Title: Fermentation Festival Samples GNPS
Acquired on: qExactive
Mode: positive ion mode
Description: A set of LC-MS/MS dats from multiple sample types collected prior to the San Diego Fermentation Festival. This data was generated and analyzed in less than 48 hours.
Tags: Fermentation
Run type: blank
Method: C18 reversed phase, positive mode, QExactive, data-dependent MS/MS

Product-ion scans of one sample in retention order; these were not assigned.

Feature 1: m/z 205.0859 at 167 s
103.0547 (3)
105.0338 (2)
115.0543 (14)
117.0700 (38)
145.0647 (100)
149.0230 (2)
155.0602 (14)
161.0593 (4)
173.0595 (85)
190.0621 (27)
205.0857 (15)

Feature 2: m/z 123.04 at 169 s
105.0338 (100)
105.0443 (14)
117.9664 (4)

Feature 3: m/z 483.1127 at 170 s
105.0337 (10)
149.0596 (100)
220.9920 (2)
247.0076 (9)
273.0231 (11)
291.0337 (11)
361.0756 (5)

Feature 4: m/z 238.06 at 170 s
105.0338 (100)
106.0371 (3)
149.0596 (55)
150.0629 (2)
150.9839 (20)
176.9994 (2)
182.9740 (5)
194.9738 (3)
195.0095 (3)
212.9842 (18)
220.9892 (7)

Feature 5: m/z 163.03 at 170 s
100.9913 (9)
105.0338 (7)
116.9663 (30)
119.0017 (16)
131.0491 (2)
137.0121 (4)
139.9820 (100)
145.0170 (4)
145.0645 (2)
163.0275 (19)

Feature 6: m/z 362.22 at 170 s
102.0679 (52)
105.0338 (16)
109.1018 (2)
111.0732 (11)
124.0806 (11)
125.0962 (4)
133.0859 (100)
149.0596 (63)
150.0630 (34)
153.0914 (3)
172.1330 (4)
177.1119 (12)
187.0429 (3)
196.0494 (16)
205.0548 (4)
248.0095 (2)
291.1958 (4)
309.2041 (3)

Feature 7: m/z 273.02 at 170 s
105.0338 (64)
116.9664 (8)
187.0074 (3)
202.9806 (5)
204.9970 (5)
219.0126 (3)
220.9921 (67)
229.0451 (8)
247.0077 (100)
261.0233 (12)
273.0233 (25)

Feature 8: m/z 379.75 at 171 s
102.0680 (29)
105.0340 (6)
111.0732 (3)
117.0914 (3)
124.0808 (13)
131.0703 (4)
133.0859 (100)
134.0893 (8)
146.0933 (6)
149.0597 (8)
155.0989 (4)
177.1122 (19)
181.0506 (2)
209.1175 (3)

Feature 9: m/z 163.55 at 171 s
100.9914 (9)
105.0339 (14)
107.0857 (3)
116.9664 (33)
117.0701 (2)
117.9662 (7)
119.0018 (13)
123.0441 (2)
131.0493 (4)
137.0118 (3)
139.9821 (100)
140.9819 (25)
145.0172 (4)
145.0646 (3)
145.1016 (3)

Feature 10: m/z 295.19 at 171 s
107.0859 (5)
109.0651 (4)
123.0804 (3)
125.0599 (3)
125.0962 (5)
135.0803 (5)
153.0909 (3)
159.1165 (4)
160.9905 (3)
179.0013 (19)
197.0120 (100)
209.1168 (4)
215.0224 (35)
249.0417 (4)
259.1688 (3)
267.0536 (53)
285.0642 (17)
295.1874 (4)

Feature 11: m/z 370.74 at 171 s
102.0679 (32)
105.0339 (12)
111.0730 (4)
124.0808 (17)
133.0859 (100)
150.9839 (5)
177.1122 (16)
197.0121 (5)
209.1538 (4)
212.9839 (5)
220.9891 (5)
239.0000 (13)
265.0159 (14)
268.9784 (4)
283.0260 (25)
285.0092 (43)
299.0609 (4)
355.0676 (6)

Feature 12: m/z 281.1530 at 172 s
105.0704 (2)
107.0495 (100)
121.0650 (6)
133.0648 (60)
145.0648 (5)
147.0804 (34)
161.0959 (16)
173.0961 (2)
187.1116 (36)
281.1516 (4)

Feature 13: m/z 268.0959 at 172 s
107.0494 (100)
108.0526 (7)
133.0650 (3)
150.0912 (10)
158.9962 (22)
168.1012 (7)
177.0071 (13)
178.0641 (5)
185.0463 (17)
204.1018 (11)
207.0329 (5)
225.0435 (4)
227.0370 (5)
243.0312 (10)
245.0468 (63)
250.1076 (8)
263.0574 (5)
268.0955 (4)

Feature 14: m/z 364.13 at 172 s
105.0338 (4)
107.0494 (100)
133.0649 (4)
155.0358 (5)
158.9963 (29)
177.0067 (12)
178.0642 (8)
185.0463 (39)
200.0589 (5)
207.0328 (4)
215.0571 (4)
259.0904 (14)
267.0547 (7)
268.0958 (23)
281.0685 (5)
291.0898 (42)
309.1012 (4)
355.1201 (5)

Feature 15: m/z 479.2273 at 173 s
107.0495 (100)
121.0648 (4)
131.0492 (12)
133.0648 (23)
145.0648 (6)
147.0803 (10)
149.0596 (14)
157.0648 (9)
161.0959 (7)
171.0804 (5)
173.0596 (13)
185.0962 (4)
187.1116 (26)
199.0750 (5)
203.0701 (4)
211.1115 (6)
215.0701 (4)
269.1015 (6)

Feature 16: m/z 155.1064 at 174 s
105.0339 (2)
107.0859 (5)
109.1014 (100)
111.0806 (16)
113.0597 (2)
113.9638 (15)
119.0857 (10)
131.9743 (3)
137.0961 (15)
140.0465 (3)
155.1066 (16)

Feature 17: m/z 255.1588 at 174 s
105.0337 (27)
107.0858 (9)
109.1014 (8)
121.0286 (29)
123.0806 (14)
133.1012 (8)
139.0754 (8)
141.0908 (25)
149.0596 (89)
151.0752 (9)
151.1115 (7)
169.0858 (100)
179.0700 (18)
191.1428 (9)
209.1534 (12)
219.1373 (10)
237.1488 (11)
255.1569 (7)

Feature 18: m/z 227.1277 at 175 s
107.0858 (24)
109.1013 (25)
111.0442 (28)
121.0285 (70)
121.1013 (37)
123.0805 (26)
125.0961 (23)
135.1168 (61)
145.1011 (34)
151.1115 (20)
153.1270 (23)
163.1114 (100)
165.0544 (21)
181.1220 (38)
191.1066 (17)
209.1170 (19)
209.1532 (20)
227.1270 (63)

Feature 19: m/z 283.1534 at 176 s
101.0600 (28)
107.0494 (100)
109.0649 (14)
121.0286 (15)
123.0804 (13)
137.0959 (20)
149.0230 (26)
163.1115 (24)
165.0908 (22)
167.1063 (12)
183.1013 (29)
187.1113 (13)
205.1221 (51)
223.1325 (74)
229.1219 (13)
247.1323 (59)
265.1428 (85)
283.1505 (67)

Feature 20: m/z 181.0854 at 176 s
105.0337 (100)
107.0858 (4)
110.0364 (4)
111.0804 (4)
121.0649 (3)
121.1012 (9)
123.0441 (36)
125.0597 (5)
135.0803 (4)
135.1167 (5)
138.0310 (2)
139.9820 (6)
142.0258 (4)
145.1010 (2)
153.0543 (6)
163.0751 (6)
163.1113 (6)
171.0649 (20)

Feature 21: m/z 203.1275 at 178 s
105.0699 (4)
107.0860 (8)
109.1019 (2)
111.1171 (13)
119.0857 (4)
121.1013 (71)
123.1177 (3)
131.0856 (8)
133.1017 (4)
138.9859 (3)
139.1116 (100)
149.0959 (13)
157.1015 (4)
160.0562 (3)
185.0966 (2)
185.1170 (9)
185.1323 (4)
203.1273 (41)

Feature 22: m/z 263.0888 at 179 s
107.0862 (4)
109.1014 (4)
121.1012 (4)
125.0600 (4)
135.0803 (3)
159.1167 (2)
164.1149 (8)
182.1259 (7)
192.1099 (13)
210.1206 (4)
217.1586 (2)
228.1309 (12)
231.0626 (100)
245.1527 (5)
263.0887 (46)

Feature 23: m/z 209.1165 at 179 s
107.0858 (40)
109.1014 (29)
111.0443 (100)
111.0806 (48)
119.0857 (18)
121.1013 (35)
131.0855 (19)
133.1012 (24)
135.1168 (61)
145.1011 (43)
149.0597 (25)
149.0959 (19)
153.0910 (28)
153.1272 (59)
163.1116 (75)
181.1221 (34)
191.1064 (48)
209.1165 (45)

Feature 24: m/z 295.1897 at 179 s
107.0858 (51)
109.0649 (34)
109.1014 (39)
121.1014 (41)
125.0599 (49)
133.1013 (38)
135.0804 (57)
149.0961 (33)
149.1324 (64)
151.0389 (34)
153.0910 (100)
167.1429 (40)
175.1113 (32)
193.1220 (46)
209.1170 (74)
211.1323 (35)
277.1799 (33)
295.1873 (56)

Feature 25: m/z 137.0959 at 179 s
107.0503 (1)
107.0859 (2)
109.0650 (16)
109.1014 (47)
119.0856 (28)
122.0363 (5)
137.0961 (100)

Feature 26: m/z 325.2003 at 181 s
107.0858 (12)
109.0651 (16)
119.0857 (11)
121.0648 (9)
123.0805 (23)
125.0964 (17)
135.0803 (11)
137.0961 (12)
153.0908 (13)
161.0960 (10)
163.1117 (10)
181.0494 (19)
205.1220 (14)
223.1328 (11)
271.1684 (9)
289.1792 (25)
307.1894 (20)
325.1980 (100)

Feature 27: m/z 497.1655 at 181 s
109.0285 (3)
125.0598 (4)
133.0863 (3)
151.0389 (100)
153.0546 (5)
169.0493 (13)
185.0806 (15)
275.0917 (4)
295.0810 (8)

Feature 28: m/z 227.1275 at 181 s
107.0858 (8)
109.1014 (9)
111.0443 (22)
111.0807 (8)
119.0856 (5)
121.0285 (100)
121.1012 (11)
125.0959 (5)
135.1167 (23)
145.1008 (14)
149.0963 (5)
153.1269 (14)
163.1115 (42)
165.0545 (29)
181.1220 (24)
191.1065 (10)
209.1171 (6)
227.1272 (24)

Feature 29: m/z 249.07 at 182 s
109.0647 (4)
119.0858 (3)
121.1014 (4)
123.0798 (2)
129.0523 (100)
131.0856 (3)
135.0800 (3)
145.1011 (3)
161.0958 (10)
163.1113 (3)
187.0746 (3)
189.1272 (3)
191.1056 (4)
203.0590 (5)
231.1373 (5)

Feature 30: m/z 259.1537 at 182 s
107.0494 (4)
107.0860 (6)
109.1016 (3)
111.1172 (8)
119.0857 (4)
121.1013 (64)
125.0961 (6)
131.0857 (6)
139.1116 (100)
149.0957 (10)
156.1096 (2)
167.1065 (4)
185.1172 (9)
203.1275 (68)
215.1271 (5)
241.1409 (7)
259.1526 (38)

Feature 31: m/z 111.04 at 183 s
111.0442 (38)
111.0807 (100)

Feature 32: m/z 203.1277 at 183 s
101.0599 (2)
105.0700 (3)
107.0857 (6)
111.1170 (15)
119.0856 (7)
121.1012 (76)
131.0857 (6)
133.1008 (3)
138.9859 (8)
139.1116 (100)
149.0964 (11)
157.1015 (3)
157.1225 (3)
161.0954 (4)
161.1325 (2)
185.0965 (3)
185.1165 (4)
203.1273 (43)

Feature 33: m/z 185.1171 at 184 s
101.0600 (4)
105.0702 (3)
107.0857 (14)
111.1171 (13)
119.0858 (4)
121.1013 (100)
125.0598 (4)
125.0962 (3)
131.0857 (9)
139.1116 (46)
149.0959 (8)
153.0545 (5)
167.1064 (7)
185.1156 (11)

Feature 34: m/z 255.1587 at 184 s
105.0338 (21)
107.0858 (4)
109.1014 (3)
121.0285 (22)
121.1013 (4)
123.0805 (11)
133.1009 (6)
141.0908 (28)
149.0596 (90)
151.0751 (10)
151.1117 (3)
169.0857 (100)
179.0700 (15)
191.1427 (6)
209.1533 (16)
219.1379 (6)
237.1468 (6)
255.1571 (6)

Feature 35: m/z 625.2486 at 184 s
111.0441 (2)
140.0469 (3)
155.0703 (4)
181.0493 (100)
193.0863 (2)
199.0597 (7)
247.1331 (2)
265.1429 (12)
325.0919 (4)

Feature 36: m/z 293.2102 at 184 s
105.0701 (44)
107.0858 (57)
109.1014 (55)
119.0857 (50)
123.0804 (100)
125.0961 (57)
127.1116 (37)
133.1009 (50)
135.0802 (38)
135.1167 (36)
137.0959 (38)
147.1167 (61)
149.0960 (62)
151.1116 (71)
153.0910 (36)
165.1271 (35)
247.0854 (38)
275.1999 (57)

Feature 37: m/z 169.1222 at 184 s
105.0702 (24)
107.0858 (63)
109.0649 (14)
109.1014 (31)
111.0441 (9)
111.0807 (15)
113.0236 (25)
117.9665 (6)
123.0804 (24)
123.1169 (100)
125.0598 (8)
133.1011 (30)
141.0546 (12)
141.0906 (7)
141.1271 (18)
151.0751 (8)
151.1116 (35)
169.1220 (26)

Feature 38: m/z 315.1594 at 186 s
105.0703 (4)
107.0495 (100)
107.0858 (2)
109.0647 (7)
109.1014 (2)
111.0808 (2)
121.0650 (5)
125.0961 (6)
133.0647 (74)
135.0802 (2)
149.0596 (18)
189.1116 (2)
211.0753 (8)
225.0905 (5)
237.0901 (2)
279.1367 (11)

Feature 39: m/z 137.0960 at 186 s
105.0453 (1)
107.0860 (3)
109.0651 (11)
109.1014 (50)
117.0700 (3)
119.0857 (33)
122.0365 (1)
137.0961 (100)

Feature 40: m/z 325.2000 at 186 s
107.0857 (10)
109.0650 (18)
119.0857 (9)
121.0648 (12)
123.0805 (15)
125.0959 (11)
135.0803 (9)
137.0958 (9)
149.0959 (10)
153.0910 (9)
163.1116 (9)
165.0909 (9)
205.1220 (12)
209.1150 (15)
271.1685 (10)
289.1792 (23)
307.1865 (15)
325.1980 (100)

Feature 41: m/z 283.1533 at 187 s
107.0494 (100)
107.0857 (10)
109.1014 (5)
119.0857 (5)
121.1012 (8)
133.0647 (7)
135.1168 (28)
145.1012 (13)
147.0801 (7)
149.0232 (30)
149.0592 (6)
163.1115 (43)
181.1223 (10)
189.1275 (11)
207.0649 (11)
227.1275 (35)
265.1416 (7)
283.1502 (19)

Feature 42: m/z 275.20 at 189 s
105.0699 (19)
107.0861 (8)
119.0861 (30)
121.1010 (9)
131.0857 (10)
133.1014 (37)
135.1162 (8)
145.1018 (28)
147.1166 (30)
149.0960 (8)
159.1162 (18)
161.1323 (7)
171.1171 (8)
189.1274 (22)
247.0847 (9)
257.1524 (8)
257.1895 (21)
275.1995 (100)

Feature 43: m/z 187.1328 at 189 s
105.0702 (5)
107.0501 (2)
109.1014 (12)
111.0805 (7)
121.1016 (2)
123.0802 (3)
123.1169 (100)
133.0652 (3)
133.1012 (37)
141.1273 (9)
145.0645 (16)
151.1113 (4)
159.0806 (4)
169.1217 (8)
187.1311 (20)

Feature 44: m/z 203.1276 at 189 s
107.0857 (5)
111.1171 (14)
121.1013 (70)
131.0852 (5)
139.1116 (100)
149.0960 (11)
185.1172 (9)
203.1274 (40)

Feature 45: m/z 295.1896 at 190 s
107.0858 (10)
121.1013 (13)
123.0806 (8)
125.0598 (27)
127.1118 (25)
135.1167 (7)
149.0959 (9)
155.1067 (12)
163.1114 (17)
167.1064 (8)
181.1221 (15)
191.1064 (22)
209.1170 (100)
211.0753 (10)
237.0907 (10)
259.1685 (8)
277.1792 (10)
295.1876 (15)

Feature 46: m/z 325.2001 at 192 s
107.0857 (13)
109.0651 (17)
109.1013 (12)
113.0600 (10)
119.0855 (13)
123.0805 (21)
125.0961 (21)
133.1009 (11)
135.0801 (17)
137.0959 (18)
149.0960 (13)
153.0910 (13)
161.0959 (13)
261.1847 (12)
271.1692 (16)
289.1788 (45)
307.1877 (20)
325.1981 (100)

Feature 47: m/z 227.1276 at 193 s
107.0493 (7)
107.0858 (24)
109.1015 (14)
119.0857 (14)
121.1013 (17)
123.0805 (11)
125.0962 (14)
133.1010 (11)
135.1167 (56)
145.1010 (30)
151.1116 (9)
163.1115 (100)
167.0697 (6)
173.1314 (7)
181.1221 (24)
209.1168 (14)
209.1531 (10)
227.1274 (89)

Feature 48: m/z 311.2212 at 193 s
105.0701 (55)
107.0858 (94)
109.1014 (45)
119.0856 (46)
123.0806 (76)
125.0962 (100)
127.1118 (86)
133.1011 (50)
147.1169 (42)
149.0957 (41)
155.1063 (58)
165.1271 (58)
175.1479 (52)
189.1272 (61)
193.1586 (58)
225.1117 (39)
275.2000 (82)
293.2107 (48)

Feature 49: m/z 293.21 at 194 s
105.0701 (47)
107.0858 (71)
109.1015 (48)
119.0857 (44)
121.1012 (39)
123.0806 (60)
125.0961 (51)
127.1120 (36)
133.1012 (53)
137.0960 (64)
145.1011 (40)
147.1166 (39)
149.0961 (61)
151.1116 (52)
163.1116 (44)
247.0843 (39)
275.2000 (100)
293.2101 (81)

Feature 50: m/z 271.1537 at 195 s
105.0702 (15)
107.0491 (5)
107.0858 (30)
109.0650 (8)
109.1014 (50)
123.0808 (5)
123.1170 (17)
133.1012 (100)
151.1116 (71)
161.0959 (5)
169.1219 (8)
179.1062 (5)
207.1384 (5)
211.0751 (7)
225.0598 (8)
235.1318 (13)
253.1425 (14)
271.1526 (24)

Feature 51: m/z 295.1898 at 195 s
107.0859 (5)
121.1013 (13)
123.0806 (6)
125.0597 (25)
127.1118 (23)
135.1167 (6)
155.1065 (10)
163.1116 (17)
173.0959 (5)
179.1065 (6)
181.1221 (16)
191.1065 (23)
209.1170 (100)
211.0752 (6)
237.0904 (6)
259.1689 (5)
277.1793 (7)
295.1879 (9)

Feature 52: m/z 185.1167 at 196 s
107.0855 (63)
109.0648 (12)
109.1013 (10)
111.0442 (24)
111.0807 (11)
111.1170 (9)
121.1013 (100)
123.1167 (9)
125.0598 (21)
125.0961 (50)
131.0858 (12)
139.1113 (85)
149.0962 (44)
149.1326 (9)
153.0547 (31)
167.1071 (37)
167.1423 (8)
185.1156 (68)

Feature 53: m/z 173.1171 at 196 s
101.0600 (6)
109.1014 (61)
113.0599 (14)
117.0703 (3)
119.0856 (36)
122.0197 (8)
127.1116 (9)
131.0856 (4)
132.0036 (5)
137.0960 (42)
145.0647 (4)
150.0142 (19)
155.1064 (100)

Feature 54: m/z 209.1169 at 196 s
105.0700 (12)
107.0493 (19)
107.0858 (57)
109.0649 (8)
117.0700 (18)
119.0857 (20)
121.0649 (22)
121.1012 (27)
123.0804 (9)
125.0598 (13)
133.1010 (11)
135.0806 (7)
135.1167 (100)
145.1010 (71)
149.0596 (13)
151.1116 (8)
163.1115 (93)
209.1160 (9)

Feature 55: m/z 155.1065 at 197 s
101.0600 (8)
107.0858 (3)
109.0651 (4)
109.1014 (100)
111.0805 (3)
113.0599 (17)
113.0961 (3)
113.9638 (17)
119.0856 (32)
127.1118 (24)
131.9743 (3)
137.0959 (33)
155.1065 (25)

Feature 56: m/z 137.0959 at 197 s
105.0448 (1)
107.0859 (4)
109.0651 (17)
109.1014 (43)
117.0698 (4)
119.0857 (33)
122.0359 (2)
137.0959 (100)

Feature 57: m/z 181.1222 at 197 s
105.0339 (13)
105.0702 (17)
107.0492 (25)
107.0858 (59)
117.0699 (16)
119.0855 (19)
121.0650 (28)
121.1013 (67)
125.0598 (14)
135.0804 (81)
135.1167 (90)
139.9820 (44)
145.1012 (43)
153.0544 (14)
163.0751 (46)
163.1115 (100)
171.0649 (41)
181.1219 (81)

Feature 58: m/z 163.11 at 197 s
105.0338 (47)
116.9663 (22)
139.9820 (100)
145.0648 (2)
145.1011 (3)
163.1115 (6)

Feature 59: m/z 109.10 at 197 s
107.0857 (5)
109.1014 (100)

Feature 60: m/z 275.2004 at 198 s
105.0701 (22)
107.0858 (12)
109.0651 (12)
109.1015 (10)
119.0856 (21)
121.1013 (13)
123.0807 (12)
131.0854 (13)
133.1012 (28)
145.1015 (17)
147.1165 (25)
159.1164 (19)
161.0961 (10)
161.1325 (11)
177.1281 (15)
189.1271 (47)
257.1907 (22)
275.2000 (100)

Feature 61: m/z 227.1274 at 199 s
107.0495 (4)
107.0859 (23)
109.1014 (19)
119.0857 (12)
121.1012 (17)
125.0597 (7)
125.0965 (13)
133.1010 (4)
135.0804 (7)
135.1168 (58)
145.1013 (27)
151.1115 (7)
153.0545 (9)
163.1115 (100)
171.1018 (7)
181.1222 (20)
209.1171 (8)
227.1273 (79)

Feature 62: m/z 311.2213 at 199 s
105.0702 (52)
107.0858 (91)
109.1014 (51)
123.0806 (51)
125.0961 (100)
127.1118 (81)
133.1012 (42)
135.1168 (30)
149.0960 (30)
151.1115 (32)
155.1065 (60)
165.1273 (41)
175.1480 (76)
189.1272 (55)
193.1585 (94)
211.1688 (40)
275.2002 (61)
293.2101 (37)

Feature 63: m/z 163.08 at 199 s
105.0338 (100)
116.9663 (5)
139.9821 (40)

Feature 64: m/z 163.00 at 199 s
105.0338 (100)
116.9664 (4)
139.9821 (29)

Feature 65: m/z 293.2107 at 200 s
105.0702 (61)
107.0858 (100)
109.1015 (41)
119.0857 (46)
123.0806 (77)
125.0962 (80)
127.1118 (76)
133.1012 (43)
137.0960 (45)
147.1167 (41)
149.0960 (66)
151.1115 (53)
163.1117 (44)
175.1479 (47)
189.1272 (61)
193.1585 (41)
275.2002 (82)
293.2102 (59)

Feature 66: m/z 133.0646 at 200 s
103.0546 (4)
105.0339 (3)
105.0702 (100)
131.0852 (4)
133.0648 (47)

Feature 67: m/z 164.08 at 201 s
105.0338 (42)
106.0371 (100)
116.9662 (5)
117.9662 (7)
139.9820 (8)
140.9818 (26)
164.0786 (56)

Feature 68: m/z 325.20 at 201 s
107.0859 (21)
109.0651 (22)
109.1015 (18)
121.0648 (20)
123.0806 (28)
125.0964 (21)
133.1013 (16)
135.0803 (21)
137.0957 (18)
149.0963 (21)
151.0751 (17)
153.0908 (23)
163.1117 (18)
165.0905 (17)
271.1682 (27)
289.1792 (78)
307.1893 (32)
325.1974 (100)

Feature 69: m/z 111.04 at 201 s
111.0444 (45)
111.0807 (100)

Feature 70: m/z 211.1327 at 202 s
105.0339 (61)
105.0702 (42)
107.0858 (42)
113.0599 (34)
119.0857 (33)
125.0962 (71)
133.1011 (67)
135.1167 (27)
147.1166 (52)
149.0596 (100)
151.1114 (23)
153.0905 (20)
157.1011 (20)
165.1273 (21)
175.1114 (37)
175.1481 (28)
193.1221 (39)
211.1320 (21)

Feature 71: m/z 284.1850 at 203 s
105.0339 (6)
107.0494 (100)
108.0527 (56)
133.0644 (5)
134.0686 (4)
147.0803 (4)
148.0834 (4)
149.0596 (6)
163.0751 (13)
189.1279 (3)
190.1309 (9)
192.9644 (5)

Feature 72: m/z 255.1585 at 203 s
107.0857 (67)
109.1014 (30)
111.0807 (20)
119.0858 (21)
121.1012 (26)
125.0959 (18)
133.0171 (18)
133.1011 (19)
135.1167 (100)
141.0909 (19)
145.1011 (17)
163.1118 (22)
169.0861 (57)
191.0594 (30)
191.1430 (17)
219.1375 (17)
237.1481 (19)
255.1594 (25)

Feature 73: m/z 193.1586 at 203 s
105.0702 (24)
107.0859 (29)
109.0650 (6)
119.0857 (23)
123.1171 (7)
133.0650 (16)
133.1011 (56)
135.0805 (6)
135.1168 (100)
141.9788 (8)
147.1169 (18)
151.1118 (6)
161.0597 (24)
169.9725 (13)
175.1119 (13)
175.1481 (54)
184.0938 (9)
193.1584 (37)

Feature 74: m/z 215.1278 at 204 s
101.0602 (2)
105.0702 (17)
107.0858 (27)
109.0646 (2)
109.1014 (69)
113.0600 (4)
119.0857 (3)
123.1169 (13)
127.0753 (8)
127.1118 (3)
133.0174 (4)
133.1011 (100)
137.0958 (3)
151.1116 (54)
159.1174 (3)
215.1260 (6)
